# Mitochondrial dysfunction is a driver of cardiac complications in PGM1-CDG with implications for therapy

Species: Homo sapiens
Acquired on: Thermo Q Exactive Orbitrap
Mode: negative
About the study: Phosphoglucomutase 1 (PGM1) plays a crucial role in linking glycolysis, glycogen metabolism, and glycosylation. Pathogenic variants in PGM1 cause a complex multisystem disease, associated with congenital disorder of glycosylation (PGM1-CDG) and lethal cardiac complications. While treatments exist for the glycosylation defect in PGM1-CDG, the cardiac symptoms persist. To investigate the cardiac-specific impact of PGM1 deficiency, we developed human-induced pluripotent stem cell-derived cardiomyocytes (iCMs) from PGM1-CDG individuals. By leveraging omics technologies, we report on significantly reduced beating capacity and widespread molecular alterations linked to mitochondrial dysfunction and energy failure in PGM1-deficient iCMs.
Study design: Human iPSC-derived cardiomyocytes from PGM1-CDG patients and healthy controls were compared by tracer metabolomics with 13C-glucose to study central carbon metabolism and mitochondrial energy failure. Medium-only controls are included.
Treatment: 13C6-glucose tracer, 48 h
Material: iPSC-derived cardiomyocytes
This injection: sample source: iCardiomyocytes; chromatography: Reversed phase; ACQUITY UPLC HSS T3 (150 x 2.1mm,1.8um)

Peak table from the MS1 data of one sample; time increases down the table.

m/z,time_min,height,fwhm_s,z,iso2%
99.007,19.13,5.4e5,60,-,-
295.202,19.15,8.3e5,25,-,-
181.010,19.15,7.7e5,32,-,-
385.307,19.15,4.4e5,28,-,-
328.249,19.16,5.0e5,27,-,-
263.012,19.17,6.2e5,34,-,-
147.030,19.26,1.4e6,12,-,-
132.924,19.27,5.2e6,25,-,-
342.044,19.30,6.2e6,21,1,-
302.052,19.30,5.7e6,23,1,-
110.025,19.30,6.3e5,24,-,-
240.052,19.31,9.9e5,23,-,-
364.026,19.31,5.3e5,21,-,-
685.096,19.31,4.8e5,21,-,-
424.047,19.32,5.8e5,21,-,-
100.934,19.35,9.3e6,102,-,-
345.275,19.38,6.1e5,28,-,-
368.153,19.39,2.5e6,24,1,-
101.934,19.39,1.2e6,124,-,-
100.934,19.40,1.0e7,16,-,-
300.127,19.40,4.6e5,39,-,-
201.026,19.42,1.4e7,27,1,13
223.020,19.42,5.8e6,51,1,-
127.001,19.42,4.5e6,82,-,-
99.926,19.42,3.4e6,199,-,-
113.926,19.42,2.5e6,279,-,-
305.023,19.42,1.7e6,33,1,-
117.919,19.42,1.4e6,159,-,-
209.005,19.43,7.0e5,44,-,-
381.009,19.43,4.8e5,20,-,-
352.158,19.44,1.6e6,85,-,-
269.013,19.44,6.9e5,16,-,-
283.028,19.45,4.4e6,21,1,13
169.012,19.45,1.6e6,83,-,-
365.031,19.45,1.0e6,15,1,-
236.992,19.45,7.6e5,19,-,-
229.057,19.45,5.8e5,24,-,-
187.010,19.46,1.2e6,24,-,-
128.950,19.47,1.1e6,142,-,-
202.029,19.47,8.3e5,24,-,-
